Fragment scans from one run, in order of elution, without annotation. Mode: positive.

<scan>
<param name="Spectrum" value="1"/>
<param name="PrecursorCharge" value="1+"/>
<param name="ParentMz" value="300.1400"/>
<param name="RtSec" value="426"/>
<x>80.9991 122.0982 123.1158 204.1173 216.0029 226.2474 240.2521 242.2163 244.1041 245.2339 254.2102 258.1449 265.1156 268.1612 271.2742 282.1158 283.1891 283.9916</x>
<int>163 185 128 122 130 118 256 153 158 187 350 285 128 130 101 1000 892 449</int>
</scan>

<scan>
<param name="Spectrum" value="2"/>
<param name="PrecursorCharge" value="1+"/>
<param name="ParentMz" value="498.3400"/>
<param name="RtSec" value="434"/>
<x>104.1067 105.1101 124.9994 184.0731 185.0767 186.0775 315.2775 480.3340 498.3448</x>
<int>45 12 10 1000 471 347 15 31 40</int>
</scan>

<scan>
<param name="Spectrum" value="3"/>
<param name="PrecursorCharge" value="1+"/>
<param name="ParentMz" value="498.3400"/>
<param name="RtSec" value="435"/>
<x>124.9240 184.0403 185.0504 186.0357 478.3486 479.3443 480.3382</x>
<int>14 839 382 257 51 250 1000</int>
</scan>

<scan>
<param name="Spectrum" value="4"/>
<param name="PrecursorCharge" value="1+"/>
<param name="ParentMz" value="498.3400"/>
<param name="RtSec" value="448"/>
<x>104.1068 105.1100 106.1102 124.9995 184.0732 185.0768 186.0776 258.1099 314.2771 315.2802 479.3328 480.3349 498.3455</x>
<int>396 131 10 13 1000 364 234 16 13 18 30 81 237</int>
</scan>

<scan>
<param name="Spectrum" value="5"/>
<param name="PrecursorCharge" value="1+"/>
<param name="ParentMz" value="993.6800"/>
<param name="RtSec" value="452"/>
<x>104.1068 105.1101 124.9997 184.0732 185.0768 186.0775 258.1097 313.2734 314.2763 478.3291 479.3325 480.3352 496.3400 497.3430 498.3453</x>
<int>602 111 31 1000 188 62 23 15 13 68 106 64 394 591 394</int>
</scan>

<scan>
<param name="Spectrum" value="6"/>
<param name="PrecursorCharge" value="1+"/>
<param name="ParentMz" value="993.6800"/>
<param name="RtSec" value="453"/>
<x>478.3683 479.3530 480.3325 496.3711 497.3572 498.3293 510.3453 511.3750 512.3694 599.4423 600.4427 601.4368 934.7238 975.5186</x>
<int>139 176 119 700 1000 685 46 77 50 151 323 255 25 13</int>
</scan>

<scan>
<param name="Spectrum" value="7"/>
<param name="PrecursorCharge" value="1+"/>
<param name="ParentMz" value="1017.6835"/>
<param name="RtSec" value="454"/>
<x>104.1068 124.9997 184.0732 258.1100 478.3296 496.3398 504.3449 522.3555</x>
<int>154 26 1000 11 45 260 14 72</int>
</scan>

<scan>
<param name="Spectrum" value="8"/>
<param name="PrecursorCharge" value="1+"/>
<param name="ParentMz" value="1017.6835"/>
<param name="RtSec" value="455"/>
<x>478.2313 496.2076 504.2186 510.2437 520.3553 522.2221 536.2501 624.3577 625.3398 679.2842 958.5706</x>
<int>178 1000 123 66 13 925 61 14 314 63 19</int>
</scan>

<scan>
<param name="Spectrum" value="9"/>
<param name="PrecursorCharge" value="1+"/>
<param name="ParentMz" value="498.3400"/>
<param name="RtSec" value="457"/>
<x>104.0318 105.0358 184.0056 185.0024 186.0375 478.3396 479.3248 480.2999</x>
<int>73 38 245 110 60 41 352 1000</int>
</scan>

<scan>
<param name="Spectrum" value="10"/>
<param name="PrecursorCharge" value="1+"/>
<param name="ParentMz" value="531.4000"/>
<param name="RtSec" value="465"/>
<x>104.1068 105.1100 106.1105 124.9998 184.0733 185.0769 186.0776 260.1151 348.3376 454.3200 513.3955 531.4048</x>
<int>425 148 18 16 1000 385 309 10 23 12 115 258</int>
</scan>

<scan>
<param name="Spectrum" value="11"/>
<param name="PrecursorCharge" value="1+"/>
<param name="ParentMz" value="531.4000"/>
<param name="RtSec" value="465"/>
<x>184.0230 185.0574 186.0174 511.3421 512.4142 513.3617</x>
<int>219 85 57 40 295 1000</int>
</scan>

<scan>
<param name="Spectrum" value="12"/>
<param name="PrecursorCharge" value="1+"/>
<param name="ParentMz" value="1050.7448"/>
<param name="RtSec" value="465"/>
<x>104.1069 124.9998 184.0733 258.1103 339.2905 346.3333 504.3454 511.3890 522.3560 523.3572 529.3994</x>
<int>582 27 1000 34 14 13 93 103 586 10 586</int>
</scan>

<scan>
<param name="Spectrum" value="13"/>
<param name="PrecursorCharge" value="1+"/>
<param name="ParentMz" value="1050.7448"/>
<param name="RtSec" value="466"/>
<x>504.3191 511.3653 522.3452 523.4008 528.4760 529.3733 536.3355 543.4173 625.4310 631.6000 632.4912 991.7606</x>
<int>175 173 1000 24 40 986 63 62 256 14 270 18</int>
</scan>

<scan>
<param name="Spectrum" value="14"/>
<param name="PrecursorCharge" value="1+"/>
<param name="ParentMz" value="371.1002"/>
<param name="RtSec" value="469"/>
<x>91.0574 149.0448 167.0561 223.0629 266.9988 268.9782 281.0509 285.0095 299.0611 339.0384 355.0697</x>
<int>16 56 15 11 589 47 105 1000 71 36 878</int>
</scan>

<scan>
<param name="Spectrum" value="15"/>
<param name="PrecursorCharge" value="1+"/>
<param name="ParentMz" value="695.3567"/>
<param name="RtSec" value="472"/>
<x>151.0635 166.0846 184.0082 185.0704 345.3280 377.3383 405.1518 452.4300 533.4784 551.2403 554.4131 589.4204 596.9231 637.2936 646.2902 649.4071 677.5439 686.5848</x>
<int>58 109 1000 115 67 73 107 57 59 60 62 144 68 106 94 73 131 115</int>
</scan>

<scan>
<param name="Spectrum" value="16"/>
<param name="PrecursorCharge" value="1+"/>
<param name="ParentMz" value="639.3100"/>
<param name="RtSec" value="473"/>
<x>184.0730 337.0231 338.0277 339.0279 393.0865 394.0894 395.0912 470.1203 471.1229 525.1828 526.1828 527.1854 582.2455 583.2482 639.3117</x>
<int>11 21 28 24 43 77 72 24 31 12 122 277 215 1000 189</int>
</scan>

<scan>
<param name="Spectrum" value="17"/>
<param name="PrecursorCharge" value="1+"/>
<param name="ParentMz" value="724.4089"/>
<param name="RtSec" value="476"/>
<x>271.1007 285.2817 534.8767 544.4330 581.2573 621.1038 637.3383 638.2987 659.3628 661.4216 665.3994 677.7985 678.5001 679.4135 689.4653 697.3364 706.4389 707.6402</x>
<int>262 129 347 310 168 131 1000 837 460 153 627 179 301 141 134 139 480 370</int>
</scan>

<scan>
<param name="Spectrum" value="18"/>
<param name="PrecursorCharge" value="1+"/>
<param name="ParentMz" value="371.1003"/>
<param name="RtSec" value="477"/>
<x>91.0568 149.0449 266.9988 268.9782 281.0511 285.0096 299.0617 339.0376 355.0697</x>
<int>17 48 569 42 101 1000 57 46 894</int>
</scan>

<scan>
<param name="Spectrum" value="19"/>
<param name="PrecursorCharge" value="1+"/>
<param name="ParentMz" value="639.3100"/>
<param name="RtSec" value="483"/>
<x>337.0231 338.0278 339.0288 359.2159 393.0863 394.0901 395.0909 470.1198 471.1227 525.1769 526.1829 527.1857 582.2456 583.2481 639.3115</x>
<int>24 27 22 13 38 79 72 19 21 18 125 285 214 1000 181</int>
</scan>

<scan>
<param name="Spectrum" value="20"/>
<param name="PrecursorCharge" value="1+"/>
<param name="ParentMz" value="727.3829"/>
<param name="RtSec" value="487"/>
<x>141.8774 226.0491 313.1194 347.0722 369.1820 502.5721 557.2064 613.2677 642.0087 669.3306 683.5588 727.3834</x>
<int>31 38 46 31 297 33 139 810 37 1000 37 77</int>
</scan>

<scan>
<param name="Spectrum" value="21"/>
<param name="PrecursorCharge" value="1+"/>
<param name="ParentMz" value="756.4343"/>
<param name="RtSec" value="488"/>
<x>163.0946 187.9820 273.9851 318.7108 341.8508 369.1826 374.3409 407.8013 557.2075 613.2688 637.3500 669.3311</x>
<int>54 52 60 56 57 391 47 60 191 696 57 1000</int>
</scan>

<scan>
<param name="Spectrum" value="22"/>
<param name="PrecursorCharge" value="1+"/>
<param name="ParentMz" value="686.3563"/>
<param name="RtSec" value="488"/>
<x>174.0312 197.8473 226.0605 230.0945 232.1524 234.9888 241.0629 245.0930 321.1318 342.6869 369.1822 386.2082 401.2086 457.1525 530.4355 613.2720 669.3301 674.2769</x>
<int>110 58 107 284 63 62 178 235 58 56 126 1000 820 74 56 160 146 58</int>
</scan>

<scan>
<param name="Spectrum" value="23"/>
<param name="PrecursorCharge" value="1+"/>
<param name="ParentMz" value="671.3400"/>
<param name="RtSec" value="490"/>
<x>181.0259 182.0294 245.0935 283.1090 284.1123 313.1197 314.1231 315.1251 369.1823 370.1854 371.1879 557.2069 558.2096 559.2117 613.2675 614.2718 615.2746 671.3377</x>
<int>177 42 64 85 77 179 197 80 479 681 446 75 363 426 56 567 1000 577</int>
</scan>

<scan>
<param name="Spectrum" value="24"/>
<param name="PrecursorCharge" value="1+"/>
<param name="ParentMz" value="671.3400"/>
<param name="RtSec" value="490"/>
<x>369.1455 370.1339 371.1158 557.1622 558.1432 559.1468 613.4246 614.2943 615.1684</x>
<int>56 80 26 19 71 56 165 1000 804</int>
</scan>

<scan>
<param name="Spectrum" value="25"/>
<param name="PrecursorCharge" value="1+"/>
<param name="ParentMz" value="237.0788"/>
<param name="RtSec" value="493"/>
<x>67.0060 73.0939 80.9288 97.1166 104.0774 105.1384 109.0590 123.0524 136.8409 138.9779 163.1625 177.0683 180.0136 191.1806 196.1566 207.0100 209.1879 219.1757</x>
<int>56 35 58 129 408 103 34 238 35 71 142 151 26 62 38 48 31 1000</int>
</scan>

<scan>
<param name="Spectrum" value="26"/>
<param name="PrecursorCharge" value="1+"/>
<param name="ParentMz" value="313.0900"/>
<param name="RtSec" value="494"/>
<x>91.0381 107.0521 109.0490 163.0602 181.0257 207.0323 208.0323 209.0285 210.0118 211.0078 223.0272 224.0273 225.0415 226.0431 227.0393 241.0375 242.0381 243.0342</x>
<int>65 218 41 33 33 274 243 375 50 87 310 323 723 718 1000 364 420 583</int>
</scan>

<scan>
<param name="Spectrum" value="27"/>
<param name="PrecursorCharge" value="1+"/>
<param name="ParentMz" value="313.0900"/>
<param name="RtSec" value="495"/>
<x>83.1008 89.1198 165.0362 181.1639 207.0738 208.0564 209.0005 211.0527 222.9593 224.0512 225.0502 226.0816 227.0364 241.0977 242.1149 243.1031 257.1929 281.1559</x>
<int>34 84 41 33 353 264 554 115 408 551 1000 101 283 50 46 252 76 44</int>
</scan>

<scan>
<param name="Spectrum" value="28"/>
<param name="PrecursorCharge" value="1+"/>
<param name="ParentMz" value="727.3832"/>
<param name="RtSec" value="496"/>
<x>141.0453 167.9049 198.0954 242.7758 369.1805 382.3653 557.2142 603.2584 613.2675 630.5331 669.3319 714.5151</x>
<int>53 53 50 64 302 59 137 59 659 54 1000 58</int>
</scan>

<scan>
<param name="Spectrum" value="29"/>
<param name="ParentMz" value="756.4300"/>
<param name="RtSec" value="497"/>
<x>131.8807 133.0844 249.8315 253.1656 320.7242 550.2903 613.2712 669.3323 706.3305 756.4380</x>
<int>55 70 61 66 63 62 380 1000 55 135</int>
</scan>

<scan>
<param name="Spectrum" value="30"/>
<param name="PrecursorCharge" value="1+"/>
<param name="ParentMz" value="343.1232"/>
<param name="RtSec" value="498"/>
<x>111.1315 139.0945 142.1778 183.1315 209.0391 219.2555 225.1337 237.1605 240.2511 243.1438 254.9867 260.3083 282.3205 283.1739 302.1218 311.2732 325.1968 327.1134</x>
<int>575 464 396 175 196 211 284 91 1000 534 568 207 484 441 252 86 677 98</int>
</scan>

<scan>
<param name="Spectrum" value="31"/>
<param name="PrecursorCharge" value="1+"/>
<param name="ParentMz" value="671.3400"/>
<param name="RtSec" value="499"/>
<x>181.0260 182.0295 245.0938 283.1091 284.1127 313.1198 314.1234 315.1254 369.1824 370.1856 371.1881 557.2075 558.2098 559.2120 613.2644 614.2722 615.2750 671.3382</x>
<int>176 49 53 66 70 155 167 94 431 680 452 61 310 437 38 449 1000 595</int>
</scan>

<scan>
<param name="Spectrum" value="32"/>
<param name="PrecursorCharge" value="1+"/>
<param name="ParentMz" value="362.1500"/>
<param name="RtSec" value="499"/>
<x>123.0872 123.8907 158.8544 181.1841 219.1013 238.1082 253.1209 291.2959 313.1949 327.1880 334.3596 341.9833 344.3830 345.4201 359.2005 360.2871</x>
<int>277 179 108 100 104 259 186 151 1000 110 41 211 143 368 483 115</int>
</scan>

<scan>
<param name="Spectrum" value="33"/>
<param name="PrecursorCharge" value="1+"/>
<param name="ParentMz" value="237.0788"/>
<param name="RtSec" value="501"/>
<x>109.0902 123.1298 151.1759 151.9708 167.1052 179.1016 191.0449 218.9759</x>
<int>308 54 320 45 102 339 43 1000</int>
</scan>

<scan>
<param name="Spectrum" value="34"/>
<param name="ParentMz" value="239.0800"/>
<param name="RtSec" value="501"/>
<x>82.9592 89.1045 121.0583 133.0679 137.1618 139.0624 140.9899 151.1541 153.1878 175.0918 178.0577 179.0172 193.1895 221.2201 222.2392</x>
<int>17 146 24 320 65 22 64 54 26 130 70 33 84 1000 24</int>
</scan>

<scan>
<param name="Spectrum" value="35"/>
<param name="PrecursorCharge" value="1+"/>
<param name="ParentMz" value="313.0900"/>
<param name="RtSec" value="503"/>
<x>91.0382 107.0520 207.0323 208.0329 209.0283 211.0082 223.0267 224.0270 225.0264 225.0402 226.0430 227.0056 227.0394 229.0201 241.0373 242.0386 243.0342 281.0384</x>
<int>52 125 151 87 348 55 163 107 398 398 215 39 1000 33 242 135 595 29</int>
</scan>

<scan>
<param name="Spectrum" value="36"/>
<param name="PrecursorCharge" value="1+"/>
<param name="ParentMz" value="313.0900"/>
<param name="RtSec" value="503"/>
<x>73.0969 111.0652 165.1090 181.0956 207.1162 208.9233 223.0055 223.9532 224.9517 225.9695 227.0339 228.0163 243.0817 253.2489 255.0863 281.1764 295.1935 299.3236</x>
<int>121 156 103 88 198 789 420 227 1000 144 227 90 284 90 285 490 227 98</int>
</scan>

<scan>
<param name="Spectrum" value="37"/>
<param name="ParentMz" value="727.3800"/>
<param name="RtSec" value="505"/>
<x>180.9776 184.0733 193.9317 239.9884 297.1519 381.1062 439.9962 554.6058 570.6605 591.6847 613.2697 669.3311 727.3886</x>
<int>60 148 63 58 55 63 64 53 52 63 418 1000 265</int>
</scan>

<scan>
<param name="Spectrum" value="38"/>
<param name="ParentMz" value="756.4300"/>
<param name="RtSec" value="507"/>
<x>184.1680 295.7538 484.2289 616.6768 635.5856 637.3376 654.2127 664.8879 669.3113 671.3730 685.9514 696.6273 697.5120 703.8796 713.4665 738.4778 739.5226 747.4072</x>
<int>57 26 24 25 56 35 27 22 1000 69 22 28 75 29 406 143 57 33</int>
</scan>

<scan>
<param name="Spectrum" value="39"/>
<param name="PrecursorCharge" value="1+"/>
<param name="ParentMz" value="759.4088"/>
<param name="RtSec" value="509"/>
<x>184.0721 189.0319 241.0623 245.0936 301.1541 315.1348 345.1420 371.1957 401.2085 645.3027 701.3586 715.5198</x>
<int>14 25 102 171 40 24 12 29 1000 17 142 13</int>
</scan>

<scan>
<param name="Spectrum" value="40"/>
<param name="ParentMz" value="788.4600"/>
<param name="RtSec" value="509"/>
<x>184.0737 241.0621 245.0932 266.7203 301.1566 315.1372 371.1969 401.2085 591.3544 645.2941 660.8016 701.3583 725.5454 771.6006</x>
<int>42 77 115 10 27 12 40 1000 10 24 10 333 13 12</int>
</scan>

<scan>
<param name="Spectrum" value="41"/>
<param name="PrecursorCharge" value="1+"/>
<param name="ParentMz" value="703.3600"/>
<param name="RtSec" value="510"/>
<x>101.0595 189.0312 190.0344 241.0625 242.0659 243.0678 245.0937 246.0970 247.0991 298.1286 301.1566 302.1595 345.1466 372.2016 401.2088 402.2118 403.2144 703.3660</x>
<int>24 205 70 264 150 37 450 263 62 17 30 33 16 19 676 1000 459 26</int>
</scan>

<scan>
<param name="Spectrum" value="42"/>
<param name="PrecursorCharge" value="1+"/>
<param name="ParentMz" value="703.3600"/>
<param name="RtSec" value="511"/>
<x>189.0016 241.0537 242.0519 245.0912 246.0986 371.1936 372.2078 401.2909 402.2277 403.1706 645.3309 646.3122 647.2930</x>
<int>33 28 15 39 22 19 28 740 1000 308 10 60 34</int>
</scan>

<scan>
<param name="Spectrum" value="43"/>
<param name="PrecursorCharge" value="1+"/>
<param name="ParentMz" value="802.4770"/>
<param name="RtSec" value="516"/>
<x>283.1285 701.2342 702.3007 703.2872 709.2269 710.2933 717.2573 739.2012 740.2936 741.2868 742.2300 744.4993 784.4344 785.4641</x>
<int>57 1000 45 17 109 11 16 233 73 17 38 11 20 64</int>
</scan>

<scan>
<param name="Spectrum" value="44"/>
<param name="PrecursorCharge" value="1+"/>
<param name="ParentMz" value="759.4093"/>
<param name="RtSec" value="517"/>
<x>175.2222 189.0306 199.8857 241.0620 245.0936 258.9223 259.7818 371.1964 401.2083 428.0018 515.8774 616.0031 636.5613 661.3669 701.3572 713.7465 725.5710</x>
<int>14 36 12 125 155 14 13 44 1000 11 14 13 13 12 147 12 12</int>
</scan>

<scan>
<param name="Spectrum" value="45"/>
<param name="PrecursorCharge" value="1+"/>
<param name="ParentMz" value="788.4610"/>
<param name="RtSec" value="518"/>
<x>102.9592 130.8544 189.0174 189.0319 204.1660 240.1642 241.0628 245.0936 281.3165 301.1571 341.0061 345.1443 371.2003 401.2086 404.9015 562.9596 676.9559 701.3568</x>
<int>24 24 23 43 25 23 134 221 26 37 23 28 33 1000 26 27 26 116</int>
</scan>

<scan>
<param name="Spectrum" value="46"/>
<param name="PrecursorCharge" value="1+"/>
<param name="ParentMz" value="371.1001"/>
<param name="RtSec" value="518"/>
<x>91.0572 149.0448 157.0247 223.0642 241.0626 266.9987 268.9790 281.0510 285.0095 299.0619 339.0364 355.0695 357.9692</x>
<int>15 64 11 17 149 595 47 106 1000 51 34 910 10</int>
</scan>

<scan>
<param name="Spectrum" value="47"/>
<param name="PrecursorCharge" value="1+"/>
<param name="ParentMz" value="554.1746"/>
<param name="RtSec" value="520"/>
<x>296.1098 297.1766 298.1854 313.2590 314.9439 370.9643 394.2866 433.4021 491.4498 493.0645 494.1988 511.1872 519.3294 521.3448 522.3312 535.3541 536.3430 537.3184</x>
<int>186 178 118 263 101 693 101 125 199 263 170 223 145 175 199 276 875 1000</int>
</scan>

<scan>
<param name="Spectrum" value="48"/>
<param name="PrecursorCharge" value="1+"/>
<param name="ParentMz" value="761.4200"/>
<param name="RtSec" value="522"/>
<x>142.8681 184.0735 202.0952 241.0616 242.0648 245.0945 246.0966 306.1526 401.2073 402.2112 403.2148 439.8076 571.0518 612.5363 627.2035 702.3516 703.3665 708.1500</x>
<int>52 189 52 80 77 186 115 63 605 1000 628 53 54 57 54 60 320 53</int>
</scan>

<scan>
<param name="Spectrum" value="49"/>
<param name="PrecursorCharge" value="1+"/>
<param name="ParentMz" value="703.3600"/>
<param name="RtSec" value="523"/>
<x>101.0595 184.0732 189.0311 190.0341 191.0363 241.0624 242.0658 243.0673 245.0936 246.0969 247.0986 301.1550 302.1588 401.2087 402.2116 403.2141 519.3627 520.3689</x>
<int>28 21 224 75 27 249 161 55 468 300 91 32 28 628 1000 692 25 27</int>
</scan>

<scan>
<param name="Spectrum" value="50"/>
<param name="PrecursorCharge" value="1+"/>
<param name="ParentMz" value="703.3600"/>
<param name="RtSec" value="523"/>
<x>188.9230 189.9753 240.9729 241.9799 244.9886 246.0643 371.0880 372.2065 373.2242 401.1440 402.1589 403.1556 643.3068 644.3065 646.2272 647.2343 685.5237</x>
<int>31 13 28 18 50 26 20 33 19 636 1000 638 37 38 37 75 14</int>
</scan>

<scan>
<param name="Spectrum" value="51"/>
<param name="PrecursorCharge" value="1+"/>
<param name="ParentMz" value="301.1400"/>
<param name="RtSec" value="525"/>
<x>106.0641 240.2319 245.0796 301.1426</x>
<int>9 35 11 1000</int>
</scan>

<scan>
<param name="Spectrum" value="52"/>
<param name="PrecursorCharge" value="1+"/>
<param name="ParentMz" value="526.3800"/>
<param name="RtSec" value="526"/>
<x>104.1068 105.1100 124.9995 184.0732 185.0768 186.0776 508.3667 526.3802</x>
<int>46 12 12 1000 411 286 40 50</int>
</scan>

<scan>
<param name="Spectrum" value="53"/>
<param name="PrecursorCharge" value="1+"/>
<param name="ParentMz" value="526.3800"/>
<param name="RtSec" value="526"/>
<x>124.9809 184.0168 185.0179 186.0202 327.2057 506.3521 507.3769 508.3446 509.3392</x>
<int>13 721 326 221 18 33 92 1000 61</int>
</scan>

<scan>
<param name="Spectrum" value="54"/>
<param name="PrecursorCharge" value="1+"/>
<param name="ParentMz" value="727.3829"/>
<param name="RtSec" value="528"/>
<x>184.0263 253.2090 393.3409 424.2680 429.2018 449.4412 546.4227 571.3518 583.2323 597.3295 613.1016 645.3100 667.4239 669.2571 683.2921 691.6264 708.6469 709.3795</x>
<int>36 105 48 27 29 33 43 27 35 86 60 39 102 1000 50 53 76 102</int>
</scan>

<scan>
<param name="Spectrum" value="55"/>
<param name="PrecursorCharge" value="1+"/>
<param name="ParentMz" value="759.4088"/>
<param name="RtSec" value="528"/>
<x>184.0728 227.0691 241.0623 245.0934 260.7739 274.2710 283.2662 301.1562 307.0614 309.8190 328.3670 401.2087 435.2055 441.2845 465.5168 518.3902 575.3477 701.3586</x>
<int>266 64 99 204 33 35 49 51 40 33 34 1000 34 44 39 37 71 155</int>
</scan>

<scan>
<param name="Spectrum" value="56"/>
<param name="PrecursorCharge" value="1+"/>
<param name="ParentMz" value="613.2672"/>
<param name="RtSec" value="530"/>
<x>175.0153 181.0260 189.0310 227.0468 239.0465 241.0628 245.0936 257.0570 283.1090 297.1246 313.1197 327.1354 353.1872 369.1823 383.1978 501.1436 557.2059 613.2683</x>
<int>20 72 47 52 21 19 86 22 136 26 1000 29 16 296 21 77 832 390</int>
</scan>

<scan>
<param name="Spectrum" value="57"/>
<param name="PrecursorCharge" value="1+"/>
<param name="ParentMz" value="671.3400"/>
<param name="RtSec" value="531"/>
<x>181.0262 182.0294 245.0939 283.1094 284.1128 313.1201 314.1236 315.1253 369.1827 370.1858 371.1884 557.2068 558.2101 559.2121 613.2667 614.2726 615.2755 671.3389</x>
<int>198 51 70 91 73 192 184 78 521 772 398 82 375 414 58 632 1000 590</int>
</scan>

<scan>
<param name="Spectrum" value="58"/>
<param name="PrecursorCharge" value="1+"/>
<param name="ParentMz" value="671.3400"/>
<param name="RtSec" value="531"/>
<x>369.2030 370.1875 371.1772 557.2411 558.2144 559.2059 613.4171 614.3305 615.2029</x>
<int>58 69 28 18 74 48 134 1000 833</int>
</scan>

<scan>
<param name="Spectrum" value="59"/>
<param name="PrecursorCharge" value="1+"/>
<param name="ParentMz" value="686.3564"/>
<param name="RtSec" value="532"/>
<x>177.1310 184.0381 321.1448 347.0441 360.4281 430.1577 431.1010 502.6526 527.2444 538.2288 550.1750 558.3237 626.9070 628.4322 629.1946 643.7521 668.3551 669.3997</x>
<int>48 42 55 40 59 40 41 100 42 43 49 42 102 80 51 60 143 1000</int>
</scan>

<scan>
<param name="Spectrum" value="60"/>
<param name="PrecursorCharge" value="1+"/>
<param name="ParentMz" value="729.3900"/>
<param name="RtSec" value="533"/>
<x>283.0895 378.2685 485.2281 501.3580 564.2604 614.1688 615.1937 617.3650 637.0590 644.3920 655.1269 669.3817 670.2814 671.3247 691.4088 710.5274 711.5504 712.5790</x>
<int>21 30 42 24 25 160 36 28 27 130 40 212 1000 147 56 33 68 36</int>
</scan>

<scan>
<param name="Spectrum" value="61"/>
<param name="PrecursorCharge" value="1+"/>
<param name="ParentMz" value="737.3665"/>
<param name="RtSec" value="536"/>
<x>105.8558 128.9526 155.0444 181.0261 184.0735 189.0966 313.1201 326.0226 357.1495 369.1823 408.3653 437.2084 462.2827 503.1551 557.2064 613.2682 669.3307 709.3334</x>
<int>31 38 27 45 126 28 157 27 41 494 29 39 33 29 382 1000 595 53</int>
</scan>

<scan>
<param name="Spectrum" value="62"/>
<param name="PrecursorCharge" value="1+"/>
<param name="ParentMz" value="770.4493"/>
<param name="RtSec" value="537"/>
<x>102.1274 184.0728 677.2700</x>
<int>1000 23 36</int>
</scan>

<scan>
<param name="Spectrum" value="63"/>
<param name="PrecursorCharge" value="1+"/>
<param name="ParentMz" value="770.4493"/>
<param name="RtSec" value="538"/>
<x>184.1631 488.8925 669.4456 671.9500 677.3455 678.3194 685.2863 702.4879 707.2741 708.3759 709.6479 710.5199 711.4208 712.3538 727.6028 751.5629 752.4564 753.5161</x>
<int>117 205 569 135 112 113 1000 118 481 158 120 375 392 248 136 139 752 132</int>
</scan>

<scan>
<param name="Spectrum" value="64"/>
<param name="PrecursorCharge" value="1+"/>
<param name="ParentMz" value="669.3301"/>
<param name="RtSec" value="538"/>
<x>181.0260 189.0311 195.0417 227.0465 245.0938 283.1091 295.1092 297.1243 313.1198 327.1354 339.1723 353.1880 369.1823 383.1976 501.1453 557.2060 613.2682 669.3311</x>
<int>185 24 36 35 80 126 17 19 310 15 29 33 1000 33 35 537 963 441</int>
</scan>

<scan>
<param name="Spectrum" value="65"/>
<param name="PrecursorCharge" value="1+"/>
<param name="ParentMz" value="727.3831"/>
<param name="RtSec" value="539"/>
<x>185.0181 193.0665 195.1550 221.2465 273.2508 415.2533 427.3631 487.4572 589.2259 613.1835 642.4045 643.7572 659.3508 668.5192 669.3938 689.8088 695.5087 708.6108</x>
<int>27 40 43 42 20 30 37 22 27 45 91 26 24 68 1000 33 29 38</int>
</scan>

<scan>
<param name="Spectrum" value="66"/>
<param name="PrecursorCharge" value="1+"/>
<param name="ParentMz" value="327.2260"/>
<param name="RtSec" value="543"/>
<x>113.1224 133.1578 137.0195 177.2064 195.1167 197.1127 211.2120 239.1472 250.9622 253.2169 267.2042 281.0597 283.3452 285.2019 291.2084 294.8614 309.2565 310.2856</x>
<int>134 417 142 182 150 240 142 137 613 457 676 178 226 180 217 158 1000 241</int>
</scan>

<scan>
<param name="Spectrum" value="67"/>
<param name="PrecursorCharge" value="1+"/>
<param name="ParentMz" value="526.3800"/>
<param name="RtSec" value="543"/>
<x>104.1069 105.1101 106.1103 124.9999 184.0734 185.0770 186.0777 342.3097 343.3112 508.3665 526.3771</x>
<int>448 142 15 15 1000 392 263 10 20 123 357</int>
</scan>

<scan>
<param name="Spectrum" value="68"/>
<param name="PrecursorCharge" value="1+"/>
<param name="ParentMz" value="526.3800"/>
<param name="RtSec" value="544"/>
<x>184.0545 185.0518 186.0668 506.3947 507.4108 508.3665</x>
<int>228 94 54 39 224 1000</int>
</scan>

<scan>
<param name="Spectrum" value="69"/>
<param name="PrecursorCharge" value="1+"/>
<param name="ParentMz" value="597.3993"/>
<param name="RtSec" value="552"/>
<x>163.1124 219.1741 522.9883 565.3854 579.4490</x>
<int>19 1000 12 41 12</int>
</scan>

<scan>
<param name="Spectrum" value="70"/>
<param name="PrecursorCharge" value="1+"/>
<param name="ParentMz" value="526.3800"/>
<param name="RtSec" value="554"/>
<x>104.1067 105.1100 106.1106 184.0731 185.0767 186.0774 260.1133 343.3118 508.3658 526.3762</x>
<int>416 120 20 1000 392 271 11 22 124 356</int>
</scan>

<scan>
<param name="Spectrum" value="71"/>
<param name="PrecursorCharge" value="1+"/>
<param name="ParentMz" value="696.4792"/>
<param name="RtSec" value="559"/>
<x>91.0129 120.0294 133.0859 171.1367 184.0730 227.2010 229.1788 261.1069 303.2986 309.2786 407.1052 465.2343 470.2370 526.2878 552.1088 560.6639 623.8880 637.3179</x>
<int>62 66 126 115 720 89 68 78 72 1000 60 324 63 889 65 61 62 86</int>
</scan>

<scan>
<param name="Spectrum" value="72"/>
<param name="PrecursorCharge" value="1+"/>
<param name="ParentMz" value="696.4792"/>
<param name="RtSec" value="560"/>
<x>171.0689 184.0193 227.1699 309.1988 526.2420 597.4438 611.1728 612.1901 635.1248 636.4110 637.2923 638.2598 639.4029 664.3480 678.5838 679.3756</x>
<int>11 25 17 73 31 13 187 16 15 14 17 99 10 1000 42 151</int>
</scan>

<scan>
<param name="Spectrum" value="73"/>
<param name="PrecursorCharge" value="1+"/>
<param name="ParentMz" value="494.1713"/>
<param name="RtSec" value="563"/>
<x>183.9807 281.1403 321.0757 364.2636 409.0912 434.1602 435.6828 436.4083 445.0593 448.1056 450.2228 458.4106 461.4591 462.3112 475.6906 476.3926 477.4680 485.9953</x>
<int>102 58 76 59 65 148 69 120 112 93 60 234 109 95 371 1000 231 104</int>
</scan>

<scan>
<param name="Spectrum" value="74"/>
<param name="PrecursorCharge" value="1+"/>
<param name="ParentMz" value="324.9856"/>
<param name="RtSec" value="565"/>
<x>123.0573 139.0025 181.1808 193.0508 209.0201 212.0935 221.1645 224.9975 239.2563 253.3188 261.2292 265.1222 267.0760 289.1808 293.2004 306.1424 307.2270 308.0991</x>
<int>136 70 105 99 112 88 92 113 88 140 106 292 213 168 96 294 1000 70</int>
</scan>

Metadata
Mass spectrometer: LTQ Velos ETD
Study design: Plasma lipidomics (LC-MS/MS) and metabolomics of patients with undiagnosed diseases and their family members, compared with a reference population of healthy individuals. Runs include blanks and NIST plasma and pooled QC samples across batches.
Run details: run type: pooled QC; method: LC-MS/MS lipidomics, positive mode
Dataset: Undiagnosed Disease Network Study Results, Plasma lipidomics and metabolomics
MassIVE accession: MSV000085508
